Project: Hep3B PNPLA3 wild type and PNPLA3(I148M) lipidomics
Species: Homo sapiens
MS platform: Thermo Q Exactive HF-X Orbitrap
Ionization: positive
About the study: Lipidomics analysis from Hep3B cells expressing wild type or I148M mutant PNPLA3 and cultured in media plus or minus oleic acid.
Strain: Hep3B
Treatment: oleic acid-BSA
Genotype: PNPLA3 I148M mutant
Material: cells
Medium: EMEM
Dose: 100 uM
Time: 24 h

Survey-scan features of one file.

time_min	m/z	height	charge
0.88	217.105	1.2e7	1
0.96	273.167	8.4e6	1
1.13	460.269	5.7e7	1
1.13	432.238	2.6e7	1
1.17	415.211	5.1e7	1
1.17	459.248	1.4e7	-
1.21	337.104	8.1e6	1
1.29	244.206	1.0e7	1
1.67	279.159	9.3e6	1
2.02	282.279	9.3e6	1
2.02	300.290	8.8e6	1
2.58	496.339	6.1e7	1
2.73	529.399	1.4e8	1
2.73	528.393	9.1e6	-
2.75	522.355	3.4e7	1
2.76	487.352	1.5e7	1
3.99	524.371	9.5e7	1
4.06	482.324	1.3e7	1
5.64	436.341	8.6e6	1
5.76	391.284	1.3e8	1
5.76	413.266	7.0e7	1
5.76	803.543	4.8e7	1
5.76	429.240	3.0e7	1
5.76	454.292	2.0e7	1
5.76	798.587	1.2e7	1
6.20	701.619	2.2e7	1
6.23	681.650	1.0e7	1
6.57	681.650	1.0e7	1
7.13	701.619	2.7e7	1
7.49	884.543	9.0e6	1
8.83	778.538	1.1e7	1
8.93	838.559	5.9e7	1
8.93	339.289	2.8e7	1
8.93	385.273	2.4e7	1
8.93	821.532	1.5e7	1
8.96	675.543	1.1e8	1
8.96	697.525	8.4e6	1
9.23	701.559	1.5e8	1
9.23	678.506	1.9e7	1
9.23	723.541	1.1e7	1
9.42	804.553	3.0e7	1
9.50	754.538	1.6e7	1
9.55	704.522	8.2e7	1
9.72	834.527	9.5e6	1
9.76	876.559	1.5e7	1
9.76	599.503	1.5e7	1
9.78	752.520	1.5e7	1
9.78	711.541	9.2e6	1
9.79	691.565	1.3e7	-
9.79	738.506	9.5e6	1
9.83	730.538	2.2e8	1
9.83	689.559	1.3e8	1
9.88	902.575	1.3e8	1
9.88	625.519	1.0e8	1
9.88	885.548	4.0e7	1
10.03	902.817	1.0e7	1
10.06	692.522	1.5e7	1
10.07	756.553	7.5e7	1
10.07	810.527	1.7e7	1
10.15	802.535	1.6e7	1
10.16	780.553	2.0e8	1
10.16	1024.677	3.5e7	1
10.25	806.569	2.2e8	1
10.25	828.551	1.5e7	1
10.27	738.506	4.2e7	1
10.33	768.554	1.6e7	1
10.37	764.522	1.3e8	1
10.39	718.538	6.0e7	1
10.40	685.624	5.1e7	1
10.40	667.613	1.1e7	1
10.42	625.519	1.0e7	1
10.43	902.575	1.3e7	1
10.46	665.655	1.1e7	1
10.48	904.590	1.7e7	1
10.48	627.534	1.3e7	1
10.49	794.571	2.3e7	1
10.52	744.553	6.2e7	1
10.54	339.289	1.2e8	1
10.54	792.574	9.4e7	1
10.54	775.548	3.7e7	1
10.57	1478.115	8.3e6	1
10.57	890.575	8.0e6	1
10.63	1406.141	2.3e7	1
10.65	703.574	1.5e9	1
10.67	570.547	4.3e7	1
10.67	759.587	3.1e7	1
10.68	706.583	2.8e7	1
10.68	703.647	1.1e7	-
10.68	703.632	1.0e7	1
10.70	725.556	6.6e7	1
10.71	685.624	3.0e7	1
10.76	770.569	1.8e7	1
10.76	828.550	1.5e7	1
10.77	806.569	3.2e8	1
10.82	369.351	2.1e7	1
10.83	738.646	2.0e8	1
10.83	737.640	9.0e6	-
10.85	706.538	5.1e8	-
10.85	709.547	1.1e7	1
10.86	832.584	3.1e8	1
10.86	728.520	2.9e7	1
10.86	854.566	1.2e7	1
10.89	707.541	2.2e8	1
10.91	764.522	2.4e8	1
10.91	623.503	1.0e7	1
10.92	729.590	9.4e7	1
10.92	700.572	1.4e7	1
10.92	1496.067	8.9e6	1
11.00	649.519	2.1e7	1
11.01	790.538	6.0e8	1
11.01	1522.084	2.1e7	1
11.01	1580.068	2.1e7	1
11.04	754.535	2.0e7	1
11.04	928.591	1.1e7	1
11.13	782.569	6.6e8	1
11.13	1464.099	1.9e7	1
11.13	1514.114	1.8e7	1
11.14	732.553	1.4e9	1
11.16	690.507	2.0e7	1
11.17	1490.115	2.1e7	1
11.19	1540.131	1.8e7	1
11.23	808.584	6.7e8	1
11.23	836.543	4.8e7	1
11.24	880.590	7.1e7	1
11.26	603.534	7.2e7	1
11.26	863.563	2.5e7	1
11.26	1566.147	1.4e7	1
11.27	758.569	1.3e9	1
11.27	705.590	8.3e7	1
11.29	599.503	1.4e7	1
11.30	740.522	2.6e8	1
11.30	1516.129	1.6e7	1
11.30	1498.084	1.3e7	1
11.30	780.550	1.1e7	-
11.30	758.488	8.3e6	1
11.35	762.528	4.0e7	1
11.36	834.600	2.4e7	1
11.39	904.590	2.4e8	1
11.39	627.534	2.2e8	1
11.39	887.564	8.0e7	1
11.40	625.519	3.1e7	1
11.40	1653.095	2.6e7	1
11.42	766.537	7.1e8	1
11.42	1532.069	2.1e7	1
11.42	1524.100	1.7e7	1
11.46	577.519	2.8e7	1
11.49	788.543	1.0e8	1
11.49	1542.149	8.9e6	1
11.50	792.551	6.1e7	1
11.54	784.585	7.6e8	1
11.54	716.522	7.1e7	1
11.55	663.453	1.6e7	1
11.55	680.480	8.2e6	1
11.56	806.567	1.7e7	1
11.58	717.590	3.8e7	1
11.59	603.534	4.5e7	1
11.61	792.577	3.2e7	1
11.62	812.543	7.6e7	1
11.62	775.548	8.2e6	1
11.64	601.519	1.3e7	1
11.65	742.538	2.3e8	1
11.65	820.584	8.0e6	1
11.67	748.527	2.8e7	1
11.71	838.558	2.0e7	1
11.73	720.553	1.0e8	1
11.74	774.543	1.0e7	-
11.77	778.538	1.4e7	1
11.79	753.613	8.4e8	1
11.79	754.536	9.4e6	1
11.81	752.607	5.1e7	-
11.81	775.594	2.3e7	1
11.87	746.569	3.4e8	1
11.87	835.603	1.1e7	-
11.90	711.566	2.2e7	1
11.99	810.600	1.7e8	1
11.99	766.538	1.0e8	1
11.99	766.574	1.3e7	1
11.99	704.522	1.3e7	1
12.00	906.606	2.4e7	1
12.00	629.550	2.3e7	1
12.00	889.579	9.4e6	1
12.03	772.585	2.3e8	1
12.05	792.553	3.0e7	1
12.06	768.553	1.3e8	1
12.09	730.538	4.7e7	1
12.09	796.585	3.6e7	1
12.11	724.528	2.6e7	1
12.12	792.590	1.0e7	1
12.14	780.552	1.4e7	1
12.14	716.558	9.9e6	1
12.15	754.538	8.7e7	1
12.15	520.509	6.5e7	1
12.15	538.519	4.9e7	1
12.15	560.501	2.2e7	1
12.15	1098.013	8.6e6	1
12.19	750.543	2.2e7	1
12.21	776.544	1.4e7	1
12.24	814.559	3.0e7	1
12.28	701.619	1.4e7	1
12.35	685.624	8.4e6	-
12.37	798.600	1.9e7	1
12.38	768.590	9.6e6	1
12.43	794.605	1.6e7	1
12.44	860.616	3.0e7	1
12.46	731.606	1.9e8	1
12.46	834.600	9.2e7	1
12.46	836.615	6.8e7	1
12.47	756.552	1.8e7	1
12.50	734.569	8.7e8	1
12.50	782.566	2.4e7	1
12.50	794.566	2.2e7	1
12.52	1494.146	3.5e7	1
12.53	862.630	1.5e7	1
12.55	818.569	1.7e7	1
12.56	760.585	3.5e9	1
12.56	1520.162	1.4e8	1
12.57	754.486	1.1e7	-
12.57	766.757	1.1e7	-
12.60	1552.131	1.3e7	1
12.62	792.553	1.1e8	1
12.65	1546.178	8.8e7	1
12.69	786.515	1.9e7	1
12.69	786.532	1.8e7	1
12.70	789.609	8.0e7	-
12.70	780.187	9.5e6	-
12.72	1572.193	8.1e7	1
12.75	786.600	2.9e9	1
12.75	808.582	1.9e7	1
12.76	790.613	1.4e7	-
12.76	820.585	1.1e7	1
12.76	757.622	8.0e6	1
12.78	793.090	1.2e7	-
12.79	1504.131	2.6e7	1
12.81	718.538	2.5e8	1
12.81	577.519	2.0e7	1
12.82	836.616	3.2e7	1
12.82	1462.084	1.5e7	1
12.83	984.877	1.7e7	1
12.86	1530.146	4.5e7	1
12.91	744.553	1.4e9	1
12.91	1488.099	9.9e7	1
12.92	603.534	9.0e7	1
12.93	810.600	1.6e8	1
12.93	766.535	1.3e7	1
12.98	1512.100	3.6e7	1
12.98	983.874	2.2e7	-
12.98	816.575	1.6e7	1
13.02	768.553	1.1e9	1
13.02	1536.100	5.9e7	1
13.02	627.534	5.0e7	1
13.05	1554.146	1.9e7	1
13.05	1558.101	1.4e7	1
13.05	1528.131	8.7e6	1
13.06	790.559	1.1e8	1
13.11	794.567	6.9e7	1
13.11	719.541	1.4e7	-
13.12	605.550	2.0e7	1
13.14	685.559	1.7e7	1
13.18	812.615	9.3e7	1
13.18	684.556	3.4e7	-
13.31	808.582	2.8e7	1
13.34	758.222	9.5e6	-
13.41	776.559	1.7e7	1
13.50	589.480	1.2e7	1
13.55	748.585	4.7e7	1
13.61	660.556	3.9e7	1
13.62	758.569	2.8e7	1
13.62	796.583	2.7e7	1
13.62	665.511	2.3e7	1
13.62	681.485	9.4e6	1
13.64	801.619	3.3e7	1
13.64	776.607	3.0e7	1
13.64	794.569	2.3e7	1
13.64	718.574	1.4e7	1
13.65	732.553	7.5e7	1
13.65	702.543	1.1e7	1
13.67	770.569	1.5e8	1
13.67	629.550	8.0e6	1
13.68	774.600	2.4e8	1
13.68	800.616	6.9e7	-
13.68	838.631	2.8e7	1
13.68	744.590	1.6e7	1
13.71	691.527	8.8e6	1
13.73	686.572	1.8e7	1
13.77	610.540	3.2e7	1
13.77	615.496	3.1e7	1
13.77	339.289	1.1e7	1
13.77	631.470	1.1e7	1
13.79	1208.002	1.2e7	1
13.80	822.599	1.4e7	1
13.82	752.559	2.9e7	1
13.82	864.647	1.3e7	1
13.86	782.568	1.8e7	1
13.86	794.605	8.2e6	1
13.91	548.540	1.2e7	1
13.91	566.550	9.4e6	1
13.97	636.556	2.8e7	1
13.97	641.511	2.8e7	1
13.97	701.619	1.9e7	1
13.97	657.485	1.0e7	1
13.98	746.605	2.8e7	1
13.98	720.589	8.8e6	1
14.12	796.584	5.1e7	1
14.17	770.569	6.4e7	1
14.23	785.653	3.6e7	1
14.29	810.598	3.6e7	1
14.30	759.637	6.1e7	1
14.30	822.599	2.6e7	1
14.35	836.613	2.0e7	1
14.36	814.631	5.6e8	1
14.36	762.600	1.2e8	1
14.39	772.584	2.7e8	1
14.41	631.565	1.3e7	1
14.42	811.668	8.3e7	1
14.42	1560.193	1.1e7	1
14.43	1518.146	1.1e7	1
14.45	791.625	1.9e7	-
14.46	605.550	3.8e7	1
14.46	1534.178	1.3e7	1
14.48	746.569	5.7e8	1
14.48	1492.130	2.2e7	1
14.49	768.551	1.3e7	1
14.52	788.616	6.5e8	1
14.52	822.600	1.7e7	1
14.52	844.605	1.2e7	1
14.55	832.240	1.3e7	1
14.69	796.584	2.1e7	1
14.72	785.653	3.8e7	1
14.74	688.587	8.6e6	1
14.78	840.646	8.6e6	-
14.94	1134.787	3.9e7	1
14.94	1151.813	8.7e6	1
14.96	688.587	8.7e6	1
15.02	714.603	3.3e7	1
15.02	719.558	2.0e7	1
15.02	735.532	7.9e6	1
15.09	799.668	3.2e7	1
15.13	617.511	3.4e7	1
15.13	1212.033	1.3e7	1
15.13	633.485	9.9e6	1
15.16	612.556	8.3e7	1
15.16	1108.771	3.3e7	1
15.16	313.273	3.2e7	1
15.16	577.519	3.1e7	1
15.16	1238.049	1.5e7	1
15.17	1233.093	1.5e7	1
15.22	638.571	4.0e8	1
15.22	339.289	1.9e8	1
15.22	603.534	1.0e8	1
15.22	643.527	6.9e7	1
15.22	621.545	1.5e7	1
15.23	1259.109	3.2e7	1
15.23	1264.064	2.7e7	1
15.23	659.500	2.0e7	1
15.26	662.571	5.2e7	1
15.26	341.305	8.3e6	1
15.28	798.600	8.0e6	1
15.29	667.527	1.5e7	1
15.29	824.615	1.0e7	1
15.34	773.654	8.5e6	1
15.46	780.590	1.1e7	1
15.57	906.259	1.3e7	1
15.63	799.669	1.3e7	-
15.66	646.613	2.6e7	1
15.66	628.603	2.0e7	1
15.66	668.595	1.9e7	1
15.70	810.681	1.2e7	1
15.77	813.684	5.7e8	1
15.77	835.666	5.3e7	1
15.81	774.600	3.5e7	1
15.83	800.616	7.8e7	1
15.86	1122.787	9.4e6	1
15.87	620.597	8.4e6	1
15.95	716.618	1.2e7	1
15.98	842.663	3.9e7	1
15.98	816.648	3.4e7	1
15.98	839.700	9.5e6	1
16.01	787.669	1.5e8	1
16.02	809.651	1.4e7	1
16.17	824.616	1.0e7	1
16.34	816.701	8.4e6	1
16.46	1136.803	6.0e7	1
16.46	1153.830	1.3e7	1
16.47	666.603	7.4e7	1
16.47	671.558	3.2e7	1
16.47	367.321	1.9e7	1
16.47	631.566	1.7e7	1
16.47	827.700	1.2e7	1
16.47	1320.128	1.2e7	1
16.47	687.532	1.2e7	1
16.49	339.289	1.5e7	1
16.55	640.587	1.8e7	1
16.56	645.543	1.5e7	1
16.70	648.629	8.3e7	1
16.70	630.618	6.5e7	1
16.70	670.611	3.8e7	1
16.70	632.633	2.8e7	1
16.70	692.666	1.0e7	1
16.76	801.685	3.7e7	1
16.76	967.880	1.4e7	1
